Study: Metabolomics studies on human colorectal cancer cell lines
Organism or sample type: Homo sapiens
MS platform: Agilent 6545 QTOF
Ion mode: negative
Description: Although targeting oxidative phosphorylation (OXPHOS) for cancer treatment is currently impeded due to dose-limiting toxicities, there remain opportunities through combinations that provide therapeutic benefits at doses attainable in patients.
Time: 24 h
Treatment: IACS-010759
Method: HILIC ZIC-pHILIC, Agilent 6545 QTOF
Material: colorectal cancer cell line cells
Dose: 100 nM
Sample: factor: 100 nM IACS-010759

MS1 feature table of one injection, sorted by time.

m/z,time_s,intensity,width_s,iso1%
469.944,169,3.2e3,71,-
581.958,169,2.4e3,45,-
471.966,169,4.4e3,18,-
250.976,169,3.0e3,41,-
344.063,170,2.5e3,7,-
224.021,170,2.2e3,14,-
560.901,171,6.0e3,12,-
217.000,171,2.3e3,43,-
164.984,171,8.2e3,51,-
217.997,171,7.3e3,46,-
352.076,172,1.0e4,49,-
436.108,173,4.5e3,9,-
175.003,173,2.6e3,11,-
693.970,173,2.4e3,60,-
87.007,174,9.6e3,44,-
129.021,174,3.3e3,41,-
471.941,175,8.2e3,56,-
373.103,176,2.6e3,6,-
60.993,177,2.4e3,40,-
164.002,177,2.1e3,14,-
104.020,178,2.4e3,32,-
416.111,179,4.9e3,5,-
208.990,179,4.7e3,52,-
120.053,180,5.4e3,5,-
87.018,180,4.6e3,48,-
105.017,180,3.0e3,43,-
115.920,180,2.8e3,66,-
135.985,182,3.3e3,68,-
235.025,182,2.9e3,13,-
250.999,182,2.2e3,16,-
128.021,182,9.9e3,43,-
121.028,182,2.1e3,3,-
126.904,183,7.5e3,52,-
126.919,184,3.7e3,43,-
326.050,184,3.3e3,11,-
508.061,184,2.4e3,12,-
208.042,184,2.1e3,10,-
389.099,184,2.1e3,16,-
560.899,184,5.6e3,11,-
373.104,184,3.6e3,16,-
188.035,184,2.7e3,12,-
330.096,184,2.3e3,16,-
782.504,185,3.5e3,14,52
810.526,186,8.1e3,22,44
856.505,186,2.3e3,15,-
977.559,186,2.3e3,6,-
99.045,186,2.2e3,11,-
907.534,186,2.8e3,13,66
906.631,187,1.0e4,10,53
794.517,187,8.2e3,5,-
739.464,187,4.1e3,8,43
784.511,187,2.8e3,18,-
804.512,187,2.3e3,5,-
890.617,188,7.0e3,10,50
860.533,188,6.2e3,5,-
902.599,188,4.3e3,10,64
776.495,188,4.1e3,6,59
860.574,188,3.9e3,5,-
494.994,188,4.1e3,7,-
994.935,188,2.7e3,105,-
1171.977,188,2.2e3,68,-
909.547,189,9.0e3,20,-
914.577,189,2.6e3,5,-
444.996,190,4.4e3,3,-
815.560,190,3.8e3,26,-
843.587,190,3.5e3,8,-
889.613,190,1.0e4,15,-
817.500,190,4.3e3,19,-
823.552,190,2.8e3,7,78
838.548,191,5.4e3,26,-
855.501,191,3.2e3,21,-
787.532,192,9.8e3,28,-
238.126,192,3.1e3,16,-
882.520,192,3.0e3,19,-
831.500,192,2.9e3,18,-
644.986,192,2.8e3,11,-
223.188,192,2.7e3,11,-
877.574,192,2.4e3,14,-
109.934,192,2.3e3,9,-
911.561,192,8.0e3,19,53
812.542,192,7.9e3,26,-
814.557,192,7.2e3,27,-
771.516,192,6.4e3,18,-
771.554,192,3.8e3,24,-
111.001,192,2.9e3,75,-
875.556,192,2.3e3,15,-
489.276,193,1.0e4,20,34
465.304,193,9.3e3,22,36
797.534,193,4.7e3,16,43
719.486,193,3.9e3,22,-
759.511,193,3.8e3,14,-
839.540,193,2.2e3,6,-
791.483,194,9.7e3,10,-
867.528,194,7.7e3,20,-
869.556,194,7.1e3,26,-
916.599,194,6.9e3,16,38
489.300,194,5.3e3,21,-
913.576,194,5.0e3,21,43
910.550,194,4.9e3,21,-
535.285,194,4.6e3,8,-
699.979,194,2.8e3,26,-
841.512,194,2.7e3,18,-
685.505,194,2.6e3,9,-
769.499,194,2.4e3,13,-
901.576,194,2.2e3,12,-
743.483,194,2.2e3,9,-
857.516,194,9.1e3,22,54
281.002,194,4.5e3,79,-
717.467,194,3.8e3,19,-
685.463,194,3.8e3,15,76
895.576,194,2.6e3,23,-
860.538,195,9.0e3,20,-
866.552,195,6.9e3,30,-
758.497,195,6.6e3,28,-
787.560,195,6.2e3,7,-
881.517,195,4.5e3,19,-
813.545,195,4.4e3,23,-
1191.765,195,3.9e3,19,77
891.589,195,3.3e3,11,-
238.129,195,3.2e3,10,-
832.506,195,2.6e3,18,-
851.553,195,2.5e3,20,-
915.596,196,9.1e3,18,-
655.447,196,7.3e3,9,-
849.577,196,7.1e3,7,-
118.016,196,3.7e3,49,-
850.561,196,3.5e3,18,-
395.265,196,3.3e3,18,-
66.020,196,2.9e3,95,-
719.514,196,2.9e3,6,-
309.242,196,2.8e3,17,-
873.542,196,2.8e3,9,-
475.313,196,2.6e3,10,-
879.590,196,2.4e3,24,-
439.377,196,2.3e3,20,-
740.516,196,4.9e3,9,-
635.486,196,3.3e3,21,-
713.492,196,2.9e3,22,-
800.545,196,2.6e3,24,-
762.520,197,1.0e4,42,-
421.225,197,7.9e3,36,-
673.486,197,7.1e3,41,-
421.250,197,4.8e3,39,-
120.053,197,4.2e3,8,-
663.517,197,3.6e3,24,-
871.587,197,3.1e3,6,-
594.987,197,3.1e3,7,-
758.564,197,3.0e3,43,-
872.607,197,2.3e3,18,-
713.551,198,5.9e3,28,-
530.463,198,5.0e3,23,-
339.325,198,3.6e3,32,-
805.485,198,3.5e3,14,-
685.456,198,3.4e3,7,-
759.505,198,3.4e3,18,-
530.490,198,2.8e3,12,-
634.616,198,2.7e3,6,-
734.500,198,2.7e3,35,-
285.220,198,2.3e3,17,-
267.232,198,2.2e3,16,-
699.501,199,9.3e3,38,-
562.501,199,6.9e3,26,47
564.551,199,6.5e3,28,-
309.220,199,6.0e3,17,-
475.287,199,4.9e3,23,-
395.243,199,4.8e3,21,-
685.512,199,3.8e3,26,-
312.192,199,3.6e3,14,-
634.610,199,2.7e3,30,-
481.330,199,2.4e3,10,-
635.515,199,2.2e3,5,-
420.251,199,2.1e3,18,-
721.498,199,7.4e3,36,-
842.577,199,6.4e3,41,-
644.596,199,5.9e3,20,-
802.560,199,5.6e3,42,53
852.573,199,5.0e3,37,-
870.583,199,4.9e3,25,-
539.521,199,4.8e3,19,-
855.590,199,3.0e3,51,-
880.601,199,2.9e3,38,59
327.184,199,2.8e3,9,-
313.170,199,2.5e3,8,-
611.520,199,2.3e3,11,-
561.502,199,2.1e3,16,-
659.507,200,9.5e3,32,-
672.610,200,7.0e3,26,49
671.464,200,6.6e3,43,-
231.004,200,6.2e3,94,-
830.588,200,5.9e3,42,-
718.527,200,5.7e3,44,-
591.579,200,5.3e3,28,53
730.540,200,4.4e3,49,-
534.487,200,3.6e3,24,-
856.601,200,3.4e3,45,-
632.594,200,3.2e3,18,-
647.462,200,2.5e3,18,-
496.246,200,2.4e3,14,-
844.571,201,1.0e4,40,-
796.549,201,5.2e3,53,-
824.657,201,4.3e3,36,-
739.504,201,4.2e3,46,-
599.502,201,3.9e3,22,-
756.562,201,3.4e3,37,-
709.607,201,3.4e3,43,-
826.672,201,3.2e3,44,-
533.385,201,3.1e3,24,-
894.581,201,3.0e3,39,-
632.627,201,2.9e3,24,-
739.561,201,2.9e3,34,-
279.252,201,2.8e3,27,-
543.439,201,2.8e3,18,-
411.345,201,2.2e3,15,-
717.554,201,9.8e3,15,-
741.582,201,8.6e3,26,-
698.506,201,7.9e3,36,-
644.959,201,5.9e3,104,-
874.610,201,5.4e3,39,62
620.596,201,5.0e3,26,44
816.555,201,4.7e3,50,-
740.527,201,4.5e3,16,-
843.562,201,4.3e3,21,-
755.565,201,3.7e3,30,-
828.572,201,3.4e3,55,-
782.573,201,2.7e3,26,-
626.544,201,2.4e3,22,-
329.248,202,8.6e3,26,-
868.560,202,6.5e3,42,-
495.244,202,5.9e3,30,-
419.252,202,5.8e3,33,-
60.993,202,5.7e3,49,-
609.503,202,3.2e3,20,-
495.269,202,3.0e3,14,-
657.486,202,3.0e3,34,-
591.611,202,2.8e3,24,-
690.501,202,2.6e3,42,-
826.556,202,2.4e3,25,-
591.373,202,2.2e3,13,-
254.220,203,7.5e3,26,-
753.548,203,6.2e3,33,47
854.588,203,5.6e3,37,-
845.573,203,5.4e3,35,-
725.522,203,5.3e3,39,-
305.247,203,5.0e3,25,-
674.491,203,3.8e3,37,-
254.240,203,3.6e3,30,-
645.599,203,3.3e3,20,-
534.559,203,3.2e3,27,-
618.580,203,3.1e3,26,-
340.226,203,3.1e3,17,-
664.622,203,2.9e3,23,-
631.472,203,2.2e3,16,-
698.545,203,5.7e3,34,-
844.945,203,4.4e3,100,-
637.530,203,3.8e3,18,-
227.219,203,3.6e3,40,-
729.553,203,3.5e3,37,-
61.004,203,2.7e3,14,-
474.426,203,2.7e3,14,-
660.626,203,2.7e3,22,-
508.471,203,2.6e3,26,-
853.576,203,2.5e3,20,-
250.979,203,2.3e3,9,-
759.564,203,2.2e3,12,-
327.253,204,9.9e3,30,-
765.556,204,9.4e3,7,-
808.592,204,6.5e3,51,37
674.633,204,4.6e3,25,-
660.509,204,4.5e3,30,-
850.577,204,3.3e3,12,-
309.278,204,3.2e3,30,-
112.986,204,2.9e3,20,-
509.287,204,2.6e3,30,-
782.563,204,2.4e3,6,-
892.580,204,2.3e3,9,-
313.166,204,2.2e3,4,-
144.992,204,2.2e3,14,-
833.602,205,9.0e3,37,-
752.544,205,8.6e3,48,-
361.258,205,6.9e3,41,-
535.546,205,5.4e3,14,-
702.528,205,3.8e3,44,-
770.562,205,3.6e3,37,-
304.235,205,3.2e3,24,-
433.138,205,3.1e3,22,-
590.620,205,2.3e3,10,-
873.667,205,8.1e3,57,-
738.504,205,7.7e3,45,-
724.521,205,7.4e3,51,-
688.519,205,5.6e3,11,50
645.448,205,4.5e3,40,-
878.592,205,3.7e3,45,-
687.532,205,3.4e3,32,-
555.272,205,2.6e3,20,-
825.660,205,2.4e3,20,-
829.574,205,2.2e3,20,-
180.989,206,9.7e3,91,-
672.488,206,6.8e3,39,-
195.005,206,5.4e3,68,-
279.231,206,4.5e3,28,-
328.255,206,4.1e3,13,-
301.236,206,3.9e3,29,-
437.256,206,2.5e3,29,-
341.229,206,2.3e3,5,-
381.227,206,2.1e3,4,-
284.267,207,7.4e3,26,-
494.992,207,4.3e3,10,-
356.225,207,3.6e3,20,-
331.000,207,3.2e3,10,-
356.254,207,2.8e3,13,-
741.522,207,2.8e3,3,-
194.988,207,1.0e4,78,-
688.490,207,9.7e3,52,48
297.171,207,6.4e3,26,-
624.153,207,3.5e3,26,-
831.590,207,3.5e3,41,-
594.987,207,3.3e3,8,-
840.542,207,2.7e3,29,-
697.482,207,2.5e3,32,-
731.538,207,2.4e3,43,-
297.265,207,2.2e3,9,-
315.136,208,9.4e3,18,24
315.157,208,6.0e3,22,-
303.252,208,5.4e3,16,-
340.202,208,5.0e3,28,-
358.240,208,3.1e3,35,-
370.276,208,2.9e3,31,-
87.008,208,2.2e3,8,-
361.280,209,3.4e3,23,-
284.287,209,3.4e3,21,-
183.012,209,2.7e3,22,-
330.250,209,2.5e3,15,-
207.138,209,5.8e3,17,-
297.242,209,3.9e3,34,-
870.589,209,3.5e3,11,75
280.163,209,3.0e3,24,-
355.243,209,2.3e3,13,-
262.144,209,2.1e3,6,-
130.992,210,9.8e3,59,-
623.152,210,7.6e3,32,-
328.234,210,7.5e3,30,-
207.155,210,3.3e3,13,-
480.969,210,2.6e3,103,-
429.353,210,2.4e3,29,-
685.460,210,2.4e3,11,-
362.261,210,2.3e3,18,-
388.177,210,2.3e3,22,-
397.223,210,2.2e3,24,-
301.215,211,5.8e3,25,-
874.663,211,5.3e3,56,52
327.175,211,3.8e3,5,-
341.227,211,2.6e3,11,-
415.268,211,2.2e3,16,-
269.211,211,7.3e3,22,-
740.521,211,4.0e3,23,-
225.185,211,3.4e3,39,-
316.190,211,3.2e3,16,-
178.099,211,2.9e3,16,-
287.184,211,2.8e3,12,-
740.553,211,2.7e3,3,-
299.184,211,2.5e3,4,-
336.348,211,2.4e3,20,-
61.009,211,2.4e3,22,-
279.178,212,7.6e3,22,-
794.949,212,4.3e3,109,-
299.257,212,2.9e3,32,-
313.232,212,2.8e3,11,-
385.294,212,2.6e3,20,-
441.322,212,2.6e3,21,-
343.172,212,2.2e3,6,-
227.201,213,7.7e3,34,-
353.205,213,5.6e3,36,-
298.129,213,2.2e3,6,-
688.519,213,5.0e3,9,-
563.577,213,4.6e3,5,-
337.164,213,3.0e3,27,-
193.086,213,2.9e3,10,-
343.246,213,2.6e3,4,-
433.066,213,2.4e3,43,-
267.179,214,6.7e3,24,-
225.149,214,4.2e3,18,-
388.154,214,4.1e3,36,-
331.000,214,3.6e3,9,-
89.024,214,3.6e3,42,-
401.251,214,3.5e3,20,-
209.085,214,3.0e3,11,-
489.301,214,2.5e3,4,-
327.179,215,4.2e3,35,-
121.029,215,3.8e3,38,-
736.507,215,3.1e3,27,-
268.162,215,2.8e3,31,-
287.219,215,2.7e3,6,-
273.204,215,2.4e3,14,-
195.138,215,2.4e3,8,-
236.173,215,2.3e3,7,-
181.005,215,4.9e3,92,-
336.326,215,4.7e3,41,-
241.216,215,3.1e3,21,-
380.997,215,2.4e3,9,-
271.139,216,7.4e3,19,-
